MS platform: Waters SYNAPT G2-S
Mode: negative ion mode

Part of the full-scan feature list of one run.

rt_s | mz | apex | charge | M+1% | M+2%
489 | 810.549 | 6.5e2 | - | - | -
489 | 796.537 | 5.2e2 | - | - | -
490 | 677.213 | 3.2e3 | - | - | -
490 | 469.296 | 2.6e3 | - | - | -
490 | 501.253 | 1.9e3 | - | - | -
490 | 445.221 | 1.6e3 | - | - | -
490 | 465.221 | 1.6e3 | - | - | -
490 | 377.201 | 1.6e3 | 1 | 22 | -
490 | 263.131 | 9.1e2 | - | - | -
490 | 750.528 | 8.8e2 | - | - | -
490 | 806.582 | 8.0e2 | - | - | -
490 | 403.248 | 7.1e2 | - | - | -
491 | 463.223 | 4.2e3 | - | - | -
491 | 497.292 | 1.6e3 | - | - | -
491 | 435.205 | 1.2e3 | - | - | -
491 | 745.200 | 1.2e3 | - | - | -
491 | 399.187 | 9.1e2 | - | - | -
492 | 681.397 | 2.3e3 | - | - | -
492 | 463.295 | 1.8e3 | - | - | -
492 | 828.573 | 1.2e3 | - | - | -
492 | 546.279 | 1.0e3 | - | - | -
492 | 263.086 | 8.2e2 | - | - | -
492 | 593.269 | 6.1e2 | - | - | -
492 | 571.292 | 5.9e2 | - | - | -
492 | 793.363 | 5.8e2 | - | - | -
492 | 225.150 | 5.7e2 | - | - | -
492 | 248.080 | 5.5e2 | - | - | -
492 | 661.356 | 5.3e2 | - | - | -
493 | 277.142 | 2.1e3 | - | - | -
493 | 907.486 | 1.6e3 | - | - | -
493 | 701.346 | 1.1e3 | - | - | -
493 | 850.558 | 7.1e2 | - | - | -
494 | 611.242 | 4.2e3 | - | - | -
494 | 539.299 | 2.2e3 | - | - | -
494 | 397.259 | 5.9e2 | - | - | -
494 | 447.240 | 5.7e2 | - | - | -
496 | 813.551 | 2.8e3 | - | - | -
496 | 485.289 | 2.3e3 | 1 | 31 | -
496 | 836.536 | 2.1e3 | - | - | -
496 | 659.343 | 2.0e3 | - | - | -
496 | 379.249 | 1.3e3 | - | - | -
496 | 547.283 | 1.0e3 | - | - | -
496 | 809.515 | 9.7e2 | - | - | -
496 | 437.221 | 9.1e2 | - | - | -
496 | 341.189 | 4.9e2 | - | - | -
497 | 853.522 | 4.9e3 | - | - | -
497 | 389.270 | 4.6e3 | 1 | 24 | -
497 | 445.254 | 4.4e3 | - | - | -
497 | 289.217 | 2.4e3 | - | - | -
497 | 1164.838 | 2.2e3 | 1 | 85 | -
497 | 869.484 | 1.8e3 | - | - | -
497 | 1188.839 | 1.6e3 | - | - | -
497 | 379.215 | 1.5e3 | - | - | -
497 | 361.275 | 1.1e3 | - | - | -
497 | 1138.824 | 8.3e2 | - | - | -
497 | 555.275 | 6.7e2 | - | - | -
497 | 950.610 | 6.3e2 | - | - | -
497 | 863.555 | 5.8e2 | - | - | -
497 | 511.269 | 5.6e2 | - | - | -
497 | 515.288 | 5.6e2 | - | - | -
498 | 1166.853 | 4.8e3 | 1 | 63 | -
498 | 617.293 | 4.8e3 | 1 | 26 | -
498 | 311.187 | 3.2e3 | - | - | -
498 | 402.232 | 2.8e3 | - | - | -
498 | 1192.868 | 2.7e3 | 1 | 59 | -
498 | 1140.839 | 2.7e3 | 1 | 61 | 27
498 | 930.545 | 1.9e3 | 1 | 57 | -
498 | 499.305 | 1.6e3 | - | - | -
498 | 954.545 | 1.5e3 | 1 | 55 | -
498 | 1186.823 | 1.4e3 | 1 | 71 | -
498 | 487.304 | 1.2e3 | - | - | -
498 | 470.262 | 7.9e2 | - | - | -
499 | 973.523 | 2.2e3 | 1 | 60 | -
499 | 895.504 | 1.6e3 | - | - | -
499 | 647.343 | 1.6e3 | - | - | -
499 | 547.196 | 1.5e3 | - | - | -
499 | 491.237 | 1.3e3 | - | - | -
499 | 899.521 | 1.1e3 | - | - | -
499 | 895.582 | 6.0e2 | - | - | -
500 | 288.619 | 4.2e3 | 2 | 29 | -
500 | 612.245 | 1.5e3 | - | - | -
500 | 289.620 | 7.7e2 | - | - | -
500 | 835.539 | 6.8e2 | - | - | -
500 | 467.296 | 6.3e2 | - | - | -
501 | 661.358 | 4.1e3 | - | - | -
501 | 263.168 | 2.0e3 | - | - | -
501 | 810.539 | 7.7e2 | - | - | -
501 | 600.228 | 6.4e2 | - | - | -
502 | 599.272 | 3.1e3 | - | - | -
502 | 491.298 | 2.3e3 | - | - | -
502 | 950.588 | 1.4e3 | - | - | -
502 | 829.575 | 1.1e3 | - | - | -
502 | 893.566 | 9.8e2 | - | - | -
502 | 841.503 | 9.4e2 | - | - | -
502 | 435.205 | 6.3e2 | - | - | -
503 | 453.268 | 4.7e3 | - | - | -
503 | 394.303 | 4.1e3 | - | - | -
503 | 878.575 | 2.6e3 | - | - | -
503 | 502.286 | 1.8e3 | - | - | -
503 | 333.153 | 1.5e3 | - | - | -
503 | 305.180 | 1.4e3 | - | - | -
503 | 535.226 | 1.3e3 | - | - | -
503 | 507.325 | 1.2e3 | - | - | -
503 | 874.547 | 1.1e3 | - | - | -
503 | 451.242 | 1.0e3 | - | - | -
503 | 368.263 | 8.3e2 | - | - | -
503 | 349.058 | 7.4e2 | - | - | -
503 | 523.229 | 5.8e2 | - | - | -
504 | 527.259 | 3.9e3 | 1 | 27 | -
504 | 469.296 | 2.8e3 | - | - | -
504 | 595.247 | 2.3e3 | - | - | -
504 | 307.158 | 1.8e3 | - | - | -
504 | 844.686 | 8.2e2 | - | - | -
504 | 193.085 | 5.4e2 | - | - | -
504 | 747.571 | 5.3e2 | - | - | -
505 | 471.311 | 5.0e3 | 1 | 31 | -
505 | 295.158 | 2.8e3 | - | - | -
505 | 713.315 | 2.7e3 | - | - | -
505 | 467.304 | 2.4e3 | - | - | -
505 | 307.195 | 1.6e3 | - | - | -
505 | 715.326 | 1.2e3 | - | - | -
505 | 149.061 | 1.0e3 | - | - | -
505 | 589.333 | 6.3e2 | - | - | -
505 | 317.640 | 5.3e2 | - | - | -
505 | 636.248 | 5.1e2 | - | - | -
505 | 637.274 | 4.9e2 | - | - | -
507 | 467.241 | 1.9e3 | - | - | -
507 | 339.074 | 1.7e3 | - | - | -
507 | 770.568 | 1.6e3 | - | - | -
507 | 421.220 | 1.2e3 | - | - | -
507 | 315.197 | 1.1e3 | - | - | -
507 | 800.541 | 8.5e2 | - | - | -
507 | 513.287 | 8.1e2 | - | - | -
507 | 248.961 | 7.4e2 | - | - | -
507 | 333.081 | 7.1e2 | - | - | -
507 | 792.538 | 6.9e2 | - | - | -
507 | 375.214 | 6.1e2 | - | - | -
507 | 535.309 | 5.8e2 | - | - | -
508 | 505.256 | 4.1e3 | 1 | 33 | -
508 | 485.327 | 2.6e3 | - | - | -
508 | 569.269 | 1.9e3 | 1 | 33 | -
508 | 174.956 | 1.4e3 | - | - | -
508 | 552.306 | 6.6e2 | - | - | -
508 | 428.139 | 6.4e2 | - | - | -
508 | 540.275 | 5.0e2 | - | - | -
509 | 379.123 | 1.6e3 | 1 | 25 | -
509 | 597.240 | 1.2e3 | - | - | -
509 | 445.220 | 9.5e2 | - | - | -
509 | 437.262 | 8.4e2 | - | - | -
509 | 859.688 | 7.3e2 | - | - | -
509 | 925.496 | 6.5e2 | - | - | -
510 | 347.097 | 2.4e3 | 1 | 20 | -
510 | 305.124 | 1.3e3 | - | - | -
510 | 645.363 | 8.4e2 | - | - | -
510 | 871.524 | 4.9e2 | - | - | -
511 | 699.336 | 3.3e3 | 1 | 36 | 17
511 | 455.316 | 2.3e3 | - | - | -
511 | 384.221 | 1.6e3 | - | - | -
511 | 807.378 | 9.9e2 | - | - | -
511 | 695.316 | 7.2e2 | 1 | 60 | -
511 | 656.321 | 5.3e2 | - | - | -
511 | 199.592 | 5.0e2 | - | - | -
512 | 357.141 | 2.9e3 | 1 | 20 | -
512 | 457.257 | 2.7e3 | - | - | -
512 | 293.178 | 2.4e3 | - | - | -
512 | 663.276 | 1.9e3 | 1 | 27 | -
512 | 361.163 | 1.8e3 | - | - | -
512 | 499.267 | 1.4e3 | - | - | -
512 | 355.250 | 1.3e3 | - | - | -
512 | 872.560 | 9.8e2 | 1 | 59 | -
512 | 623.342 | 7.3e2 | - | - | -
512 | 313.238 | 6.8e2 | - | - | -
512 | 671.338 | 5.9e2 | - | - | -
513 | 823.249 | 1.4e3 | - | - | -
513 | 542.287 | 6.7e2 | - | - | -
514 | 481.257 | 4.2e3 | 1 | 25 | -
514 | 467.309 | 3.0e3 | - | - | -
514 | 339.185 | 2.8e3 | - | - | -
514 | 365.140 | 8.7e2 | - | - | -
514 | 741.525 | 5.4e2 | - | - | -
515 | 281.139 | 2.9e3 | - | - | -
515 | 192.082 | 2.2e3 | - | - | -
515 | 112.986 | 1.4e3 | - | - | -
515 | 379.249 | 1.3e3 | - | - | -
515 | 537.244 | 1.1e3 | 1 | 41 | -
515 | 549.270 | 9.8e2 | - | - | -
515 | 540.302 | 5.9e2 | - | - | -
515 | 793.556 | 5.6e2 | - | - | -
515 | 665.297 | 5.6e2 | - | - | -
516 | 631.310 | 5.0e3 | 1 | 39 | -
516 | 149.060 | 1.6e3 | - | - | -
516 | 542.254 | 1.2e3 | - | - | -
516 | 636.254 | 7.2e2 | - | - | -
516 | 612.330 | 6.9e2 | - | - | -
516 | 657.323 | 6.1e2 | - | - | -
516 | 704.239 | 5.5e2 | - | - | -
516 | 241.217 | 5.5e2 | - | - | -
516 | 846.546 | 5.3e2 | - | - | -
518 | 333.206 | 3.2e3 | - | - | -
518 | 360.221 | 3.1e3 | - | - | -
518 | 311.222 | 2.4e3 | - | - | -
518 | 747.567 | 1.2e3 | - | - | -
518 | 401.194 | 1.2e3 | - | - | -
518 | 594.280 | 8.2e2 | - | - | -
518 | 898.577 | 6.1e2 | 1 | 64 | -
518 | 130.967 | 5.5e2 | - | - | -
518 | 789.543 | 4.9e2 | - | - | -
518 | 316.947 | 4.9e2 | - | - | -
519 | 383.209 | 1.4e3 | - | - | -
519 | 405.265 | 1.0e3 | - | - | -
519 | 511.279 | 9.8e2 | - | - | -
519 | 489.295 | 9.6e2 | - | - | -
519 | 746.562 | 9.3e2 | - | - | -
519 | 205.159 | 7.1e2 | - | - | -
519 | 922.573 | 6.9e2 | - | - | -
519 | 179.065 | 5.7e2 | - | - | -
519 | 763.509 | 5.5e2 | - | - | -
519 | 654.602 | 5.0e2 | - | - | -
520 | 395.310 | 4.4e3 | - | - | -
520 | 463.304 | 3.0e3 | - | - | -
520 | 277.145 | 2.6e3 | - | - | -
520 | 233.154 | 1.2e3 | - | - | -
520 | 503.281 | 8.8e2 | - | - | -
520 | 735.351 | 7.5e2 | - | - | -
520 | 870.546 | 6.9e2 | - | - | -
520 | 845.689 | 5.2e2 | - | - | -
521 | 655.307 | 5.7e2 | - | - | -
521 | 931.517 | 5.6e2 | - | - | -
521 | 951.525 | 5.5e2 | - | - | -
521 | 670.327 | 5.4e2 | - | - | -
522 | 810.537 | 1.7e3 | - | - | -
522 | 387.286 | 1.5e3 | - | - | -
522 | 808.506 | 9.9e2 | - | - | -
522 | 319.195 | 7.6e2 | - | - | -
522 | 427.237 | 6.8e2 | - | - | -
522 | 815.506 | 6.3e2 | - | - | -
523 | 417.101 | 2.5e3 | 1 | 23 | -
523 | 481.146 | 1.4e3 | - | - | -
523 | 788.532 | 1.3e3 | - | - | -
523 | 407.142 | 1.2e3 | - | - | -
523 | 362.161 | 1.0e3 | - | - | -
523 | 1034.743 | 9.8e2 | - | - | -
523 | 549.134 | 8.7e2 | - | - | -
523 | 1010.744 | 8.2e2 | 1 | 64 | -
523 | 800.449 | 7.5e2 | - | - | -
523 | 765.475 | 6.6e2 | - | - | -
523 | 1058.742 | 5.9e2 | - | - | -
523 | 351.218 | 5.3e2 | - | - | -
523 | 778.468 | 5.1e2 | - | - | -
524 | 251.129 | 4.3e3 | - | - | -
524 | 439.246 | 2.2e3 | - | - | -
524 | 413.159 | 1.1e3 | - | - | -
524 | 377.109 | 1.1e3 | - | - | -
524 | 1062.778 | 1.1e3 | - | - | -
524 | 1086.775 | 1.1e3 | 1 | 60 | 57
524 | 581.241 | 9.9e2 | - | - | -
524 | 992.740 | 9.5e2 | - | - | -
524 | 569.272 | 8.7e2 | - | - | -
524 | 335.143 | 8.1e2 | - | - | -
524 | 192.584 | 7.1e2 | - | - | -
524 | 926.520 | 7.0e2 | - | - | -
524 | 565.322 | 6.9e2 | - | - | -
524 | 877.516 | 5.7e2 | - | - | -
525 | 335.222 | 1.9e3 | - | - | -
525 | 1036.760 | 1.6e3 | 1 | 87 | -
525 | 199.090 | 1.6e3 | - | - | -
525 | 647.335 | 9.7e2 | - | - | -
525 | 665.308 | 7.5e2 | - | - | -
525 | 359.223 | 6.8e2 | - | - | -
526 | 655.198 | 3.2e3 | 1 | 39 | -
526 | 691.247 | 2.5e3 | - | - | -
526 | 695.189 | 2.2e3 | 1 | 42 | -
526 | 759.232 | 1.7e3 | - | - | -
526 | 807.444 | 1.7e3 | - | - | -
526 | 283.243 | 1.1e3 | - | - | -
526 | 243.196 | 7.4e2 | - | - | -
526 | 248.080 | 7.0e2 | - | - | -
526 | 1035.746 | 5.2e2 | - | - | -
527 | 575.260 | 4.7e3 | - | - | -
527 | 279.233 | 3.5e3 | - | - | -
527 | 733.397 | 2.5e3 | - | - | -
527 | 747.391 | 9.1e2 | - | - | -
527 | 478.311 | 6.0e2 | - | - | -
529 | 475.263 | 2.0e3 | - | - | -
529 | 788.546 | 1.1e3 | - | - | -
529 | 993.745 | 6.7e2 | - | - | -
529 | 499.264 | 5.6e2 | - | - | -
529 | 194.905 | 5.4e2 | - | - | -
530 | 289.184 | 1.1e3 | - | - | -
530 | 871.545 | 9.3e2 | - | - | -
530 | 79.957 | 8.6e2 | - | - | -
530 | 517.257 | 6.4e2 | - | - | -
530 | 541.256 | 5.6e2 | - | - | -
530 | 761.574 | 5.5e2 | - | - | -
530 | 499.245 | 5.5e2 | - | - | -
530 | 1063.778 | 5.0e2 | - | - | -
531 | 715.366 | 9.4e2 | - | - | -
531 | 775.549 | 8.5e2 | - | - | -
531 | 528.272 | 8.0e2 | - | - | -
531 | 751.542 | 6.7e2 | - | - | -
532 | 647.379 | 3.6e3 | 1 | 37 | -
532 | 1086.767 | 6.6e2 | - | - | -
532 | 304.236 | 5.0e2 | - | - | -
533 | 671.213 | 2.2e3 | - | - | -
533 | 483.310 | 1.9e3 | - | - | -
533 | 871.459 | 1.8e3 | 1 | 53 | -
533 | 379.155 | 1.5e3 | - | - | -
533 | 459.228 | 1.5e3 | - | - | -
533 | 585.339 | 1.2e3 | - | - | -
533 | 607.197 | 1.0e3 | - | - | -
533 | 208.073 | 6.3e2 | - | - | -
533 | 315.048 | 6.0e2 | - | - | -
534 | 575.259 | 4.1e3 | 1 | 32 | -
534 | 711.205 | 1.7e3 | - | - | -
534 | 315.197 | 1.1e3 | - | - | -
534 | 665.297 | 8.7e2 | - | - | -
534 | 410.129 | 8.3e2 | - | - | -
534 | 719.544 | 7.0e2 | - | - | -
535 | 713.312 | 2.7e3 | - | - | -
535 | 807.497 | 1.3e3 | - | - | -
535 | 699.336 | 1.1e3 | - | - | -
535 | 385.172 | 1.1e3 | - | - | -
535 | 183.012 | 9.4e2 | - | - | -
535 | 793.402 | 8.7e2 | - | - | -
535 | 329.248 | 7.2e2 | - | - | -
535 | 775.381 | 6.9e2 | - | - | -
535 | 909.544 | 6.3e2 | - | - | -
535 | 874.498 | 5.3e2 | - | - | -
535 | 824.452 | 5.2e2 | - | - | -
536 | 542.249 | 4.4e3 | - | - | -
536 | 473.215 | 4.3e3 | - | - | -
536 | 433.234 | 4.0e3 | - | - | -
536 | 335.222 | 1.9e3 | - | - | -
536 | 481.236 | 1.8e3 | - | - | -
536 | 455.316 | 1.3e3 | - | - | -
536 | 615.351 | 9.0e2 | - | - | -
536 | 661.341 | 8.4e2 | - | - | -
536 | 179.066 | 6.7e2 | - | - | -
536 | 752.525 | 6.2e2 | - | - | -
536 | 611.339 | 6.2e2 | - | - | -
537 | 768.550 | 4.1e3 | - | - | -
537 | 178.067 | 3.8e3 | 2 | 19 | -
537 | 539.298 | 3.7e3 | 1 | 34 | -
537 | 792.548 | 3.1e3 | - | - | -
537 | 477.303 | 3.0e3 | - | - | -
537 | 590.250 | 2.8e3 | - | - | -
537 | 480.308 | 2.8e3 | - | - | -
537 | 592.265 | 2.4e3 | 1 | 31 | -
537 | 739.508 | 2.3e3 | - | - | -
537 | 475.196 | 2.3e3 | - | - | -
537 | 492.345 | 2.2e3 | - | - | -
537 | 746.568 | 1.7e3 | - | - | -
537 | 726.539 | 1.4e3 | - | - | -
537 | 493.336 | 1.4e3 | - | - | -
537 | 700.526 | 1.3e3 | - | - | -
537 | 815.503 | 9.9e2 | - | - | -
537 | 479.319 | 9.4e2 | - | - | -
537 | 311.222 | 8.9e2 | - | - | -
537 | 947.498 | 8.3e2 | - | - | -
537 | 152.996 | 8.0e2 | - | - | -
537 | 463.288 | 7.9e2 | - | - | -
537 | 736.522 | 7.8e2 | - | - | -
537 | 473.282 | 7.4e2 | - | - | -
537 | 819.505 | 7.2e2 | - | - | -
537 | 506.325 | 7.2e2 | - | - | -
537 | 717.526 | 6.7e2 | - | - | -
537 | 856.503 | 6.3e2 | - | - | -
537 | 859.687 | 6.1e2 | - | - | -
537 | 949.507 | 5.7e2 | - | - | -
537 | 793.502 | 5.4e2 | - | - | -
538 | 714.551 | 3.0e3 | 1 | 43 | -
538 | 436.251 | 2.3e3 | - | - | -
538 | 566.249 | 2.2e3 | - | - | -
538 | 185.075 | 2.1e3 | - | - | -
538 | 775.543 | 2.1e3 | - | - | -
538 | 810.525 | 1.7e3 | - | - | -
538 | 495.272 | 1.7e3 | - | - | -
538 | 453.261 | 1.6e3 | - | - | -
538 | 457.236 | 1.5e3 | - | - | -
538 | 751.534 | 1.2e3 | - | - | -
538 | 760.555 | 1.1e3 | 1 | 54 | -
538 | 844.685 | 1.0e3 | 1 | 71 | -
538 | 789.545 | 9.8e2 | - | - | -
538 | 752.555 | 9.5e2 | - | - | -
538 | 477.280 | 9.2e2 | - | - | -
538 | 656.318 | 8.5e2 | - | - | -
538 | 870.544 | 6.1e2 | - | - | -
538 | 772.574 | 5.6e2 | - | - | -
540 | 277.109 | 3.4e3 | - | - | -
540 | 647.318 | 1.9e3 | 1 | 48 | -
540 | 389.269 | 1.4e3 | - | - | -
540 | 922.577 | 8.2e2 | - | - | -
540 | 657.322 | 7.6e2 | - | - | -
540 | 654.602 | 7.5e2 | - | - | -
540 | 538.314 | 5.8e2 | - | - | -
540 | 761.528 | 5.3e2 | - | - | -
540 | 547.283 | 5.1e2 | - | - | -
541 | 255.233 | 4.5e3 | - | - | -
541 | 856.601 | 3.8e3 | - | - | -
541 | 852.573 | 2.6e3 | 1 | 38 | -
